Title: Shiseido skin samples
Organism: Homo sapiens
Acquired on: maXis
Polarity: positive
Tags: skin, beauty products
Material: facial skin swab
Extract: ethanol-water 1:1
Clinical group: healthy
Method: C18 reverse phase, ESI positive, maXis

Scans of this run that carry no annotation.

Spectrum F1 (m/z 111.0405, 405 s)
100.032,100;96.072,88;88.023,85

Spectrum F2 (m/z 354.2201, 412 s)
331.301,84;331.220,30;309.901,50;307.113,47;289.102,31;285.268,63;283.265,100;279.136,25;272.058,60;267.246,57;263.092,67;248.937,49;235.096,72;226.099,98;201.042,16;189.051,64;183.105,41;179.064,11

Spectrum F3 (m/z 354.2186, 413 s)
354.215,100;337.276,18;337.117,10;331.345,24;331.298,22;329.211,27;318.910,13;316.751,19;313.385,25;313.293,17;312.993,13;294.150,16;283.248,24;252.086,31;235.101,46;226.097,20;219.078,16;211.170,14;199.038,13;142.043,22

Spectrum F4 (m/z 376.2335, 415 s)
376.234,100;345.135,12;341.204,8;337.121,15;319.142,18;301.178,12;294.096,10;293.097,8;283.306,14;283.263,32;263.079,24;258.123,19;256.105,9;248.114,27;247.082,8;237.063,12;235.990,5;233.107,16;230.932,10;195.121,19;189.042,9;176.067,13

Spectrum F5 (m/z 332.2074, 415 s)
332.209,100;330.228,13;313.283,5;306.882,22;293.094,17;283.267,44;279.186,36;270.862,21;264.096,22;263.077,8;259.162,27;231.085,14;219.050,19;217.036,21;213.089,54;213.043,15;193.037,24;160.055,22;149.058,13;97.109,34

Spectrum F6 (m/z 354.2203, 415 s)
354.218,100;352.336,6;335.188,7;330.889,8;322.848,7;284.267,5;283.272,7;277.083,5;275.078,4;264.235,5;245.234,7;235.102,18;233.079,8;226.097,15;204.063,5;182.079,12;167.080,10;161.062,9

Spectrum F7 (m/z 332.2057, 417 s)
332.205,100;305.092,14;301.685,3;293.082,19;288.186,16;284.264,14;283.262,33;273.143,7;251.222,13;249.067,11;246.072,19;224.844,4;213.089,57;213.058,17;205.087,27;191.131,23;182.080,17;175.030,16

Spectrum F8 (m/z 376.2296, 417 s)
376.229,100;371.135,9;337.110,12;327.364,10;317.180,10;308.901,3;302.187,11;283.264,43;266.131,12;264.085,10;263.086,11;262.072,10;257.113,19;248.120,14;219.056,12;204.083,13;195.125,30;120.083,14

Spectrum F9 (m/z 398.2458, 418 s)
398.241,100;381.146,16;379.211,7;351.348,12;351.138,21;319.138,10;303.178,15;283.265,13;270.123,21;245.074,13;239.234,17;239.092,17;226.098,17;223.938,15;219.053,28;204.081,10;187.110,19;182.071,19;162.061,18;112.112,8;107.075,16

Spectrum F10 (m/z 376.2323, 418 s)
376.229,100;374.295,6;359.956,2;355.224,9;352.140,5;351.863,6;331.216,8;324.204,9;294.853,3;293.088,6;290.899,13;289.192,7;284.262,5;283.266,10;271.268,5;263.088,7;248.107,14;243.219,7;226.095,9;213.026,6;204.087,11;189.044,11;175.026,6;166.085,10;120.081,6

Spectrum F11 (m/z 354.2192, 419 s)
352.313,37;349.183,40;335.299,50;313.294,44;307.312,62;303.187,66;284.269,23;283.273,44;275.086,44;274.151,96;235.091,21;227.103,68;219.060,52;182.070,100;161.967,11;125.062,51;91.056,66

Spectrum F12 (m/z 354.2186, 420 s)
354.221,100;337.122,15;335.295,40;331.310,14;308.191,26;308.111,10;307.104,16;290.892,28;284.266,49;283.264,28;282.217,9;281.099,12;253.121,6;237.075,15;235.103,38;219.052,24;204.078,21;183.033,13;182.070,64;158.997,10;95.085,28

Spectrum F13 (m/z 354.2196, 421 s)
354.220,100;351.849,1;332.205,10;331.382,2;331.301,5;310.189,6;307.111,7;303.184,3;302.186,2;290.103,7;285.271,6;283.792,7;283.272,6;277.199,7;261.065,4;252.067,1;235.098,12;219.049,14;207.051,4;182.087,14;182.071,10;176.071,11;160.060,6;159.863,7;138.045,11;137.015,5

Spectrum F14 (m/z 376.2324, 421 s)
376.233,100;359.248,6;337.139,10;319.110,8;318.184,8;307.104,8;303.203,5;301.722,3;301.177,12;300.912,3;296.212,7;293.090,9;290.892,13;263.084,16;257.118,23;248.110,9;237.069,11;226.881,12;226.092,15;207.224,3;207.203,6;204.091,13;179.181,7;167.063,9;140.038,11

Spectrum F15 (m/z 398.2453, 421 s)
398.244,100;396.455,10;381.212,13;376.730,16;376.233,18;339.103,19;337.123,10;304.907,14;302.199,17;301.181,19;283.268,15;279.135,23;233.944,21;233.118,7;226.099,39;215.138,19;176.031,13;173.077,4;138.088,18

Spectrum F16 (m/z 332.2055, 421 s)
332.204,100;306.378,5;293.098,29;284.261,14;283.263,7;278.111,14;271.270,17;263.077,15;261.229,13;255.235,12;251.267,10;213.086,35;203.177,13;160.059,19;95.088,15

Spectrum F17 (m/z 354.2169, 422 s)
354.217,100;351.137,5;337.304,10;335.305,19;326.882,18;283.256,16;270.144,3;218.182,11;187.146,13;179.180,21

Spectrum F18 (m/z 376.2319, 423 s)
376.233,100;374.219,8;359.186,10;358.884,16;340.281,18;328.232,10;308.208,22;300.872,15;293.085,11;286.684,21;283.262,29;263.097,14;239.150,19;204.080,23;189.072,5;189.044,15;183.073,24;182.071,47;160.051,11;127.051,6

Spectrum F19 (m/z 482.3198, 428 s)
482.315,100;480.815,14;480.293,32;477.182,17;471.331,17;465.238,20;463.262,17;460.763,16;445.896,18;435.211,13;416.266,11;364.931,14;347.947,17;327.198,13;311.298,35;308.294,17;283.255,14;255.227,16;249.257,28;232.133,23;221.150,26;217.037,14;207.049,19;163.096,14;156.136,15;133.084,36;97.099,17;83.086,35

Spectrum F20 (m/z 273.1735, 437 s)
273.172,20;265.093,3;263.079,18;253.969,4;251.161,3;237.063,9;221.055,5;219.089,2;219.053,15;193.038,4;189.032,2;184.116,2;175.035,4;163.032,3;154.057,100;145.015,4;132.046,4;112.990,2;100.990,5;97.103,3

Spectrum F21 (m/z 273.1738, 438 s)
273.172,78;271.200,5;263.131,4;263.081,11;263.044,7;256.177,3;244.875,5;237.063,5;231.068,4;219.050,8;218.046,2;211.054,4;207.055,5;201.041,6;193.041,4;189.045,4;175.025,7;154.057,100;145.021,4

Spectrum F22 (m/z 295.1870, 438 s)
295.186,100;293.282,1;293.201,5;289.101,7;285.270,4;283.270,14;283.034,4;279.059,4;278.905,5;268.322,1;263.078,21;245.079,4;237.062,10;233.255,1;221.062,6;220.058,4;219.057,6;207.051,4;204.023,4;180.122,2;176.226,4;176.071,22;175.019,6;160.100,7;154.055,18;145.044,4;97.099,7

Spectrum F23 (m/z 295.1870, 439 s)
295.184,100;284.045,7;283.261,22;282.120,5;281.089,5;279.233,5;263.182,2;263.081,5;257.109,8;253.143,7;239.230,9;237.062,5;226.949,4;223.109,8;219.056,8;207.064,9;201.046,12;190.051,5;181.042,8;176.069,33;154.055,9;132.042,7;90.981,6;89.945,2

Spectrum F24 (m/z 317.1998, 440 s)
317.196,100;307.102,33;299.190,10;284.268,16;283.264,48;281.946,15;263.081,22;259.145,17;212.919,17;207.057,16;200.078,19;198.084,24;196.085,17;190.086,24;168.859,17;168.077,28;145.054,33

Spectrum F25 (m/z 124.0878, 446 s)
124.130,10;124.087,100;124.036,17;123.091,9

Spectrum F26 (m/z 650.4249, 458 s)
650.421,100;648.439,18;648.391,15;647.938,20;647.643,15;643.358,14;607.817,15;586.877,12;584.378,23;533.294,12;513.517,14;473.387,13;466.784,16;455.336,15;431.133,12;365.343,19;365.170,13;312.303,12;311.294,26;309.294,11;273.133,11;270.283,15;233.176,33;177.110,15;133.087,20;101.092,11;89.059,11;81.031,12

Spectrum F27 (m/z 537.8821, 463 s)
535.129,19;530.364,60;529.373,29;527.895,32;527.286,22;525.292,23;482.279,21;435.243,22;417.234,28;331.170,25;313.308,30;311.296,40;283.169,22;232.128,25;225.253,40;210.121,25;183.200,23;177.112,33;175.098,19;166.089,19;157.925,18;133.088,100;117.090,21;89.060,80

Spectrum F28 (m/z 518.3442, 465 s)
518.348,100;516.204,6;504.401,5;484.270,5;467.798,5;463.245,5;456.344,8;453.952,5;437.238,6;377.215,6;333.194,10;315.283,5;313.301,8;313.268,10;311.291,8;310.288,4;305.158,4;283.258,5;269.301,6;267.273,5;254.910,6;232.130,6;221.139,5;169.193,6;133.084,5;97.100,5;89.067,7;87.043,5

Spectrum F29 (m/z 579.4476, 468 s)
579.451,18;577.078,1;562.794,1;478.855,1;473.465,1;473.386,5;448.286,1;431.366,1;430.372,2;429.357,7;352.841,1;331.223,1;313.302,4;313.197,1;312.298,19;311.295,100;311.192,2;283.183,1;249.255,1;207.125,2;189.157,1;165.114,1;145.088,2;133.084,5;107.081,1;103.072,2;102.063,1;101.062,2

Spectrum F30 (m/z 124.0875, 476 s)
124.085,100;93.955,6

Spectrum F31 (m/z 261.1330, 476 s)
261.133,100;259.219,3;243.893,2;202.900,4

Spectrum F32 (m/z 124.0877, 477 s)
124.126,4;124.088,100;124.035,19;123.966,5;123.092,20

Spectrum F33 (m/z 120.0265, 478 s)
120.023,40;115.965,26;112.019,93;111.020,10;109.021,78;108.936,11;108.920,12;106.014,26;102.972,39;100.013,65;99.994,13;98.001,44;97.013,100;88.004,18

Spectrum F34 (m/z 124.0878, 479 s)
124.088,100;105.954,5

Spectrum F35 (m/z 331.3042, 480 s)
331.301,100;329.198,45;329.157,24;291.217,16;286.811,27;284.815,22;270.123,28;267.888,8;254.838,21;236.888,29;161.103,30;149.064,24;131.087,15;107.057,31;99.061,11;93.037,34

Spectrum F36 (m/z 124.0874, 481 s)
124.109,6;124.086,100;124.038,9;123.087,13

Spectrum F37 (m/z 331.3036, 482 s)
331.307,100;329.195,16;315.297,19;313.290,61;268.005,26;236.827,32;236.115,17;233.221,15;150.064,21;132.089,24;131.089,6;121.070,13;117.076,22;97.101,29

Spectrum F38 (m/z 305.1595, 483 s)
305.157,100;282.904,6;263.891,11;253.051,5;245.883,5;185.075,7;184.981,6;90.979,11

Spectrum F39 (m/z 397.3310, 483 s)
397.329,100;395.260,19;394.762,29;355.917,23;343.851,31;278.222,19;236.085,30;225.059,16

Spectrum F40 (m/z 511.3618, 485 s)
511.360,100;509.659,9;509.383,4;509.322,10;494.694,2;494.451,2;492.926,2;492.386,2;451.344,2;442.817,3;439.244,3;417.260,2;403.368,2;397.239,2;372.992,3;343.220,2;342.813,2;321.215,2;317.206,2;284.306,3;265.171,2;239.153,2;221.144,3;210.124,3;188.026,2;183.101,3;177.112,2;133.085,4

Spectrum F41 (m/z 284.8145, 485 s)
283.268,40;283.152,46;265.893,33;261.894,34;255.124,29;243.885,100;242.134,12;220.864,29;216.928,34;187.179,57;186.874,10;165.093,28;150.134,23;109.097,9

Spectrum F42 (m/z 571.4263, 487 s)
569.570,47;569.405,100;568.858,15;567.950,13;567.195,24;548.515,21;545.958,15;543.924,18;541.994,11;541.512,34;540.490,20;539.998,17;539.479,36;537.988,17;536.994,53;529.996,34;527.992,40;517.006,15;510.322,10;509.419,17;507.491,18;382.681,18;346.269,15;267.834,15;240.246,29;163.076,22;133.081,13;115.966,40

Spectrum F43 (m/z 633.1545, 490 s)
633.152,100;631.468,9;631.417,15;630.431,9;616.382,9;555.417,8;553.141,7;483.317,7;463.378,9;430.094,8;374.795,6;374.236,8;372.103,7;357.220,10;340.326,6;311.293,19;309.279,23;307.173,12;304.034,7;298.177,7;282.827,11;276.918,9;267.005,7;244.120,9;195.120,8;167.050,9;144.074,9;117.087,8

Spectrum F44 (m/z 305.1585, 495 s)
305.157,100;289.254,8;286.118,7;283.899,9;281.904,15;268.946,5;265.915,4;261.124,8;253.898,3;252.912,6;245.877,5;234.125,11;232.886,7;205.040,7;138.993,6

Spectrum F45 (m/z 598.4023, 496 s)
598.401,100;596.511,20;596.416,21;580.485,9;579.454,26;569.302,10;539.370,8;534.793,12;497.702,16;492.671,16;460.283,15;443.817,18;419.224,12;407.304,16;378.808,13;341.027,13;283.171,16;238.103,19;190.900,28;183.214,15;175.001,12;133.095,26;131.068,8;89.058,13

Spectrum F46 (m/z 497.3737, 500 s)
494.815,19;471.322,17;451.839,21;419.268,23;380.274,17;377.217,31;373.214,28;370.736,27;362.225,22;347.826,16;341.344,26;331.172,18;323.881,25;232.128,35;220.013,23;219.124,17;199.048,27;183.217,16;162.908,16;133.086,100;117.092,18;100.123,22;90.066,19;89.060,20;89.045,19;87.041,19;85.105,17;80.053,27

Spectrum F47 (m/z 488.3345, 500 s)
488.334,100;485.842,3;478.353,6;477.845,4;477.334,4;442.765,3;436.231,3;395.204,3;393.316,3;377.209,3;353.257,3;351.215,3;336.753,3;333.205,3;298.169,6;297.312,3;253.296,3;210.128,4;199.096,4;197.106,4;188.107,6;177.108,4;155.183,5;141.163,4;133.087,6;113.131,4;98.078,3;89.059,5

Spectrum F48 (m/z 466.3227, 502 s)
466.328,100;463.391,7;455.330,10;450.277,11;437.239,8;435.218,12;427.680,7;424.342,4;421.248,8;416.790,7;384.900,6;382.236,16;361.427,10;344.178,12;262.013,10;239.165,12;227.026,9;210.113,16;169.198,16

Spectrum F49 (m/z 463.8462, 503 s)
461.312,47;455.318,55;447.477,35;437.247,100;426.370,64;420.381,29;419.217,70;416.460,15;358.302,82;341.015,42;324.254,60;258.969,85;241.239,65;225.102,97;204.986,67;177.143,78;99.118,90;95.083,57

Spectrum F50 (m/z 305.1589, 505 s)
305.161,100;282.900,6;280.903,11;264.890,5;212.883,13;193.019,6

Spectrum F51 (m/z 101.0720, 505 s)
101.096,5;101.071,100
